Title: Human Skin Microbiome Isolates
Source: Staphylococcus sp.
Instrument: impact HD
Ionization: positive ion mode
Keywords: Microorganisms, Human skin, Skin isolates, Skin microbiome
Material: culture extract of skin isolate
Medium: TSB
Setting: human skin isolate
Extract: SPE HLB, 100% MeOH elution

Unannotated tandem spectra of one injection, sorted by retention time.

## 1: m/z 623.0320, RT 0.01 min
peak          mz            intensity [%]
=========================================
1             540.0042      100
2             623.0314      85
3             477.9854      40
4             558.0154      33
5             475.9895      22
6             393.9638      22
7             455.9830      19
8             413.9703      15
9             331.9438      15
10            415.9666      14
11            351.9511      9
12            541.0067      9
13            289.9319      7
14            457.9787      7
15            291.9250      5
16            353.9476      5
17            373.9564      4
18            269.9238      4
19            290.9149      4
20            287.9356      4
21            395.9594      4
22            329.9483      4

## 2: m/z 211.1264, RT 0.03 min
peak          mz            intensity [%]
=========================================
1             138.1030      100
2             154.0512      84
3             211.1259      66
4             70.0325       48
5             98.0310       41
6             183.1288      36
7             153.0430      24
8             114.0644      20
9             122.9970      19
10            155.1319      16
11            86.0653       14
12            127.0596      11
13            112.0012      11
14            72.0113       10
15            134.9990      10
16            166.1029      9
17            130.9760      8
18            164.9635      8
19            104.9842      8
20            116.9847      8
21            110.0304      7
22            155.0528      6

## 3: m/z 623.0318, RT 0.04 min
peak          mz            intensity [%]
=========================================
1             540.0040      100
2             623.0316      86
3             477.9855      39
4             558.0150      33
5             393.9631      25
6             475.9892      25
7             455.9823      21
8             413.9704      16
9             415.9666      14
10            331.9438      14
11            351.9512      10
12            541.0064      9
13            289.9309      8
14            457.9793      7
15            125.9659      5
16            269.9237      5
17            373.9559      5
18            290.9158      5
19            353.9478      5
20            333.9392      4
21            395.9595      4
22            311.9373      4

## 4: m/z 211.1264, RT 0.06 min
peak          mz            intensity [%]
=========================================
1             154.0508      100
2             211.1260      81
3             138.1029      68
4             70.0316       67
5             98.0313       49
6             183.1292      40
7             114.0639      39
8             86.0663       31
9             155.1328      29
10            123.0002      16
11            134.9989      14
12            153.0446      13
13            72.0125       12
14            92.9905       12
15            127.0604      11
16            155.0561      11
17            98.9471       10
18            110.0324      10
19            104.9836      10
20            137.0475      9
21            166.0990      8
22            194.0972      7

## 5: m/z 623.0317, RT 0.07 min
peak          mz            intensity [%]
=========================================
1             540.0039      100
2             623.0314      84
3             477.9854      38
4             558.0154      32
5             393.9634      25
6             475.9894      23
7             455.9823      22
8             413.9702      16
9             331.9435      14
10            415.9661      12
11            541.0065      9
12            351.9508      9
13            289.9318      7
14            457.9780      6
15            353.9471      5
16            269.9243      5
17            373.9571      5
18            125.9657      4
19            333.9391      4
20            290.9160      4
21            287.9348      4
22            395.9595      4

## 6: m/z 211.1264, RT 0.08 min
peak          mz            intensity [%]
=========================================
1             154.0509      100
2             138.1039      83
3             211.1251      65
4             70.0319       65
5             98.0309       54
6             183.1294      46
7             114.0632      40
8             122.9978      25
9             155.1304      21
10            153.0452      18
11            86.0663       16
12            116.9855      15
13            134.9983      15
14            111.9987      13
15            139.1070      9
16            194.1010      9
17            72.0109       9
18            130.9775      9
19            148.9878      8
20            155.0529      8
21            92.9896       8
22            127.0626      7

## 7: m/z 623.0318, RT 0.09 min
peak          mz            intensity [%]
=========================================
1             540.0039      100
2             623.0315      81
3             477.9850      39
4             558.0154      34
5             393.9632      25
6             475.9895      24
7             455.9826      22
8             413.9702      17
9             415.9663      15
10            331.9438      14
11            351.9510      11
12            541.0063      9
13            289.9305      8
14            457.9786      7
15            353.9467      5
16            373.9570      5
17            290.9151      5
18            269.9236      5
19            329.9483      5
20            395.9593      5
21            333.9396      5
22            291.9254      4

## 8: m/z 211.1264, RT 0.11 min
peak          mz            intensity [%]
=========================================
1             154.0504      100
2             70.0318       77
3             138.1034      71
4             211.1251      67
5             98.0303       52
6             114.0637      32
7             183.1282      31
8             155.1322      18
9             134.9979      17
10            86.0659       16
11            72.0113       16
12            122.9969      14
13            153.0421      12
14            155.0571      11
15            148.9882      11
16            127.0604      10
17            209.1074      9
18            92.9899       9
19            110.0340      8
20            116.9859      7
21            104.9835      6
22            166.1029      6

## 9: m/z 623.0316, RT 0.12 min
peak          mz            intensity [%]
=========================================
1             540.0036      100
2             623.0315      88
3             477.9857      41
4             558.0147      33
5             393.9632      26
6             475.9900      23
7             455.9827      21
8             413.9705      16
9             415.9663      14
10            331.9436      14
11            541.0058      9
12            351.9516      9
13            289.9303      8
14            457.9790      7
15            290.9153      5
16            291.9272      5
17            269.9233      5
18            353.9469      5
19            329.9484      5
20            373.9564      5
21            333.9388      5
22            287.9349      4

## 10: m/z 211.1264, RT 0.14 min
peak          mz            intensity [%]
=========================================
1             138.1031      100
2             154.0506      96
3             211.1270      81
4             70.0321       74
5             98.0314       62
6             114.0638      50
7             183.1293      41
8             155.1305      21
9             72.0115       20
10            153.0435      19
11            122.9971      19
12            86.0651       17
13            194.0995      16
14            134.9970      14
15            110.0319      12
16            155.0563      12
17            130.9761      11
18            112.0010      11
19            104.9830      9
20            132.9793      9
21            148.9906      9
22            92.9916       8

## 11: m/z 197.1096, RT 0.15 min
peak          mz            intensity [%]
=========================================
1             154.0505      100
2             70.0316       44
3             124.0860      43
4             197.1089      33
5             98.0304       33
6             98.9469       27
7             169.1116      26
8             150.9456      20
9             141.1147      17
10            153.0432      16
11            72.0479       16
12            132.9341      16
13            124.9927      10
14            134.9733      9
15            138.9926      8
16            70.9255       8
17            100.0478      8
18            112.0010      7
19            118.9817      7
20            142.9294      6
21            116.9570      6
22            125.0872      6

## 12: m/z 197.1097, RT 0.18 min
peak          mz            intensity [%]
=========================================
1             154.0511      100
2             70.0327       37
3             124.0854      32
4             197.1096      28
5             132.9326      25
6             150.9454      24
7             98.0313       23
8             169.1124      22
9             98.9477       19
10            153.0427      14
11            116.9591      12
12            141.1145      11
13            100.0466      10
14            124.9933      10
15            72.9034       9
16            142.9312      9
17            126.0173      7
18            136.9921      6
19            111.9979      5
20            82.0332       5
21            72.0481       5
22            92.9901       5

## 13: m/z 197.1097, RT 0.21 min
peak          mz            intensity [%]
=========================================
1             154.0506      100
2             70.0321       48
3             124.0856      34
4             150.9460      28
5             98.9461       27
6             98.0315       25
7             132.9329      25
8             197.1082      24
9             169.1129      23
10            116.9587      13
11            153.0435      12
12            141.1143      11
13            72.0481       10
14            124.9932      10
15            72.9054       9
16            142.9284      8
17            112.0000      7
18            84.0511       7
19            137.0462      6
20            156.0579      5
21            100.0449      5
22            152.0813      5

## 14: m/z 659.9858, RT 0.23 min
peak          mz            intensity [%]
=========================================
1             365.0962      100
2             191.0570      93
3             177.0047      47
4             177.0410      41
5             200.0224      31
6             164.0085      31
7             164.9068      31
8             658.2902      30
9             203.0331      30
10            244.8552      25
11            149.9922      22
12            271.9526      21
13            280.0780      20
14            220.0497      20
15            133.9936      18
16            213.9902      16
17            355.9409      15
18            219.0654      15
19            657.3013      15
20            199.9718      14
21            368.0680      14
22            244.9423      13

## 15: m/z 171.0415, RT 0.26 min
peak          mz            intensity [%]
=========================================
1             134.0353      100
2             152.0477      17
3             135.0386      14
4             124.0497      8
5             106.0370      7

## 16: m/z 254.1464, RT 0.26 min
peak          mz            intensity [%]
=========================================
1             195.0939      100
2             167.0965      44
3             125.0453      25
4             98.0310       14
5             194.1100      11
6             254.1466      8
7             196.0970      7
8             70.0321       4
9             122.0708      4
10            166.1126      3

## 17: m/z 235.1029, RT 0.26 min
peak          mz            intensity [%]
=========================================
1             110.0437      100
2             235.1029      47
3             162.0805      17
4             82.0211       9
5             217.0916      7
6             207.1060      7
7             93.0149       7
8             154.0509      6
9             83.0291       6
10            166.0395      5
11            70.0321       5
12            121.0139      4
13            149.0479      4
14            111.0466      3
15            137.0469      3
16            81.0133       3

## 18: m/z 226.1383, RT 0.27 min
peak          mz            intensity [%]
=========================================
1             125.0453      100
2             209.1107      89
3             154.0510      56
4             181.1135      19
5             70.0320       13
6             84.0498       12
7             153.0431      9
8             112.0487      8
9             126.0491      5
10            98.0311       5
11            210.1136      5
12            226.1385      5
13            136.0872      5

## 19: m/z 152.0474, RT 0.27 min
peak          mz            intensity [%]
=========================================
1             134.0353      100
2             106.0367      24
3             94.0357       17
4             80.0180       15
5             124.0497      12
6             77.0066       9
7             81.0258       8
8             135.0051      7
9             108.0166      5
10            122.0343      5
11            123.0420      5
12            110.0065      5
13            107.0442      5
14            79.0224       5
15            137.0209      5
16            105.0173      4
17            95.0194       4
18            135.0394      3
19            91.0121       3

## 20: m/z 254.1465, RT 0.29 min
peak          mz            intensity [%]
=========================================
1             195.0939      100
2             167.0965      42
3             125.0453      24
4             98.0310       13
5             194.1099      11
6             254.1466      8
7             196.0972      7
8             122.0702      4
9             70.0319       4
10            166.1127      3
11            168.1001      3

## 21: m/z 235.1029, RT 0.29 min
peak          mz            intensity [%]
=========================================
1             110.0437      100
2             235.1028      44
3             162.0805      16
4             217.0910      8
5             82.0211       8
6             207.1060      7
7             93.0149       6
8             154.0509      6
9             83.0290       6
10            166.0392      5
11            70.0321       4
12            121.0134      4
13            111.0463      4
14            149.0473      3

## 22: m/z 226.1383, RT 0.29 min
peak          mz            intensity [%]
=========================================
1             125.0451      100
2             209.1105      77
3             154.0508      55
4             181.1134      18
5             70.0319       16
6             84.0496       14
7             112.0484      8
8             153.0431      8
9             98.0308       5
10            226.1383      5
11            210.1138      5
12            126.0495      5
13            136.0873      5
14            141.0781      4
15            169.0757      3
16            127.0607      3
17            155.0549      3
18            211.1246      3
19            138.1042      3

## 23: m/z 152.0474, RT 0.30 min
peak          mz            intensity [%]
=========================================
1             134.0353      100
2             135.0053      25
3             106.0370      24
4             80.0176       16
5             94.0357       15
6             110.0068      11
7             81.0256       10
8             77.0064       9
9             108.0161      8
10            135.0390      8
11            70.0318       8
12            124.0487      6
13            123.0416      6
14            95.0199       6
15            107.0444      6
16            79.0220       5
17            105.0164      4
18            122.0327      4
19            96.0516       3
20            84.0502       3
21            91.0114       3

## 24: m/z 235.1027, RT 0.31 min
peak          mz            intensity [%]
=========================================
1             110.0436      100
2             235.1027      41
3             162.0806      16
4             82.0210       9
5             217.0908      8
6             207.1058      7
7             83.0289       7
8             93.0152       6
9             70.0320       6
10            154.0510      5
11            166.0393      4
12            121.0133      4
13            149.0477      4
14            111.0469      3
15            81.0134       3

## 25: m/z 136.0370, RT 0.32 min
peak          mz            intensity [%]
=========================================
1             119.0087      100
2             136.0371      40
3             91.9945       20
4             94.0103       6
5             109.0229      4
6             120.0112      4

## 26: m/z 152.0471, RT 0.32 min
peak          mz            intensity [%]
=========================================
1             134.0348      100
2             135.0053      36
3             106.0368      20
4             110.0075      15
5             94.0355       15
6             80.0181       14
7             124.0498      10
8             81.0257       8
9             135.0401      8
10            77.0061       6
11            79.0221       6
12            123.0416      5
13            70.0313       5
14            107.0452      4
15            108.0158      4
16            122.0345      4
17            95.0211       4
18            93.0267       3
19            82.0333       3

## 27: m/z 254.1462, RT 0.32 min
peak          mz            intensity [%]
=========================================
1             195.0936      100
2             167.0963      46
3             125.0448      26
4             98.0307       15
5             194.1091      12
6             254.1459      9
7             84.0498       8
8             196.0963      7
9             110.0438      6
10            70.0319       5
11            122.0700      4
12            166.1121      4
13            168.0994      3

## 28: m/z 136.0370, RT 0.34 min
peak          mz            intensity [%]
=========================================
1             119.0086      100
2             136.0371      42
3             91.9944       24
4             94.0104       7
5             120.0108      5
6             109.0229      5

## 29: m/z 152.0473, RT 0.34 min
peak          mz            intensity [%]
=========================================
1             134.0349      100
2             106.0373      28
3             135.0049      26
4             94.0355       19
5             80.0178       18
6             110.0072      12
7             124.0498      11
8             77.0064       10
9             79.0219       8
10            123.0412      8
11            81.0256       8
12            135.0392      7
13            95.0189       6
14            108.0160      6
15            107.0443      5
16            96.0508       5
17            70.0322       5
18            122.0337      4
19            105.0165      4
20            136.0505      4
21            82.0321       4
22            65.0052       3

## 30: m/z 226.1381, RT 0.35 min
peak          mz            intensity [%]
=========================================
1             125.0451      100
2             209.1103      84
3             154.0509      54
4             181.1131      19
5             70.0319       14
6             84.0497       11
7             153.0428      8
8             112.0484      7
9             210.1136      5
10            226.1379      5
11            126.0492      5
12            136.0873      5
13            98.0309       4
